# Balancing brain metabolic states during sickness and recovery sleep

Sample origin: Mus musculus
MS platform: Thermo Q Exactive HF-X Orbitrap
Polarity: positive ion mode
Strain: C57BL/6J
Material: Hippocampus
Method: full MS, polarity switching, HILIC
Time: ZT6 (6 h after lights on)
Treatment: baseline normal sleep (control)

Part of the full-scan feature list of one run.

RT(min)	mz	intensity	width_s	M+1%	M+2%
9.84	371.0358	1.4e6	9	10	-
9.84	175.0825	1.3e6	8	-	-
9.84	525.0177	5.3e5	8	-	-
9.84	350.0508	3.2e5	8	-	-
9.84	532.1197	3.1e5	7	-	-
9.84	387.0096	2.6e5	9	-	-
9.84	719.0825	2.6e5	5	-	-
9.86	214.0907	4.2e6	90	8	-
9.86	569.0551	2.3e6	6	11	-
9.86	550.0397	6.5e5	7	-	-
9.86	217.0818	6.3e5	9	-	-
9.86	131.1179	3.8e5	71	-	-
9.86	838.1186	3.1e5	5	-	-
9.86	917.1018	2.7e5	5	-	-
9.86	138.0428	2.7e5	8	-	-
9.88	250.0932	1.6e6	8	-	-
9.88	220.0036	8.3e5	8	-	-
9.88	298.0965	7.2e5	10	-	-
9.88	710.0740	4.4e5	6	-	-
9.88	512.0547	3.7e5	7	-	-
9.88	452.1171	3.0e5	9	-	-
9.90	631.0918	2.1e6	7	17	-
9.90	353.1137	1.1e6	8	-	-
9.90	164.0846	7.4e5	17	-	-
9.90	212.0896	7.2e5	30	-	-
9.90	343.0118	7.1e5	7	-	-
9.90	212.1192	6.1e5	15	-	-
9.90	278.1244	5.6e5	10	-	-
9.90	466.0203	4.7e5	5	-	-
9.90	271.1049	3.8e5	11	-	-
9.92	142.0395	5.4e5	8	-	-
9.92	213.0947	5.2e5	52	-	-
9.92	180.0865	4.9e5	9	-	-
9.92	142.0229	4.2e5	12	-	-
9.92	772.1105	3.5e5	6	-	-
9.92	600.0281	2.6e5	7	-	-
9.94	424.0639	3.5e6	7	7	-
9.94	565.0829	9.2e5	6	-	-
9.94	422.9780	6.0e5	6	-	-
9.94	305.0270	5.9e5	9	-	-
9.94	299.9696	3.4e5	6	-	-
9.95	194.0845	4.8e6	9	-	-
9.95	132.1019	2.1e6	28	-	-
9.95	545.9865	1.7e6	6	6	-
9.95	247.1286	1.5e6	8	13	-
9.95	164.0082	1.1e6	12	-	-
9.95	589.0287	6.3e5	6	-	-
9.95	212.0705	6.1e5	18	-	-
9.95	221.0767	4.3e5	13	-	-
9.95	687.0052	4.1e5	4	-	-
9.97	98.9841	4.8e6	3	-	-
9.97	502.9442	3.2e6	6	5	-
9.97	379.9358	5.5e5	18	-	-
9.97	459.0089	4.7e5	10	-	-
9.97	482.9544	3.0e5	7	-	-
9.99	317.9899	1.2e6	13	-	-
9.99	465.0777	8.3e5	10	-	-
9.99	142.0298	4.3e5	8	-	-
9.99	240.0030	3.6e5	7	-	-
9.99	481.8839	3.3e5	13	-	-
9.99	180.1594	2.8e5	83	-	-
10.01	459.9020	4.5e6	10	-	-
10.01	443.9422	4.5e5	10	-	-
10.01	142.0222	3.8e5	10	-	-
10.01	599.8350	3.1e5	12	-	-
10.03	335.0732	1.4e6	8	-	-
10.03	248.0875	4.8e5	10	-	-
10.03	372.0450	4.4e5	9	-	-
10.03	679.8011	3.4e5	7	-	-
10.05	140.0107	4.1e6	10	-	-
10.05	112.0505	3.7e6	9	4	-
10.05	97.0284	1.9e6	9	-	-
10.05	116.0107	1.6e6	9	-	-
10.05	422.0353	3.9e5	8	-	-
10.05	400.9695	3.4e5	9	-	-
10.05	248.0527	3.0e5	11	-	-
10.05	294.9377	2.6e5	9	-	-
10.07	338.0759	3.7e6	9	10	-
10.07	135.1015	2.6e6	34	-	-
10.07	81.0335	1.7e6	8	-	-
10.07	181.0706	5.2e5	9	-	-
10.07	514.8368	4.4e5	9	-	-
10.07	433.8866	4.2e5	11	-	-
10.07	641.9347	3.0e5	7	-	-
10.08	400.9001	1.1e6	9	-	-
10.08	274.9478	8.2e5	12	-	-
10.08	620.7994	2.5e5	8	-	-
10.10	203.0525	3.8e6	9	6	-
10.10	383.1154	6.2e5	10	-	-
10.10	212.1203	5.8e5	13	-	-
10.10	127.0390	5.5e5	12	-	-
10.10	438.8419	5.4e5	10	-	-
10.10	494.8468	4.1e5	11	-	-
10.10	439.9123	3.7e5	12	-	-
10.10	399.9039	3.4e5	9	-	-
10.10	120.9661	3.2e5	13	-	-
10.10	540.8329	3.1e5	8	-	-
10.10	414.8833	2.9e5	16	-	-
10.10	380.9103	2.8e5	9	-	-
10.10	85.0284	2.8e5	12	-	-
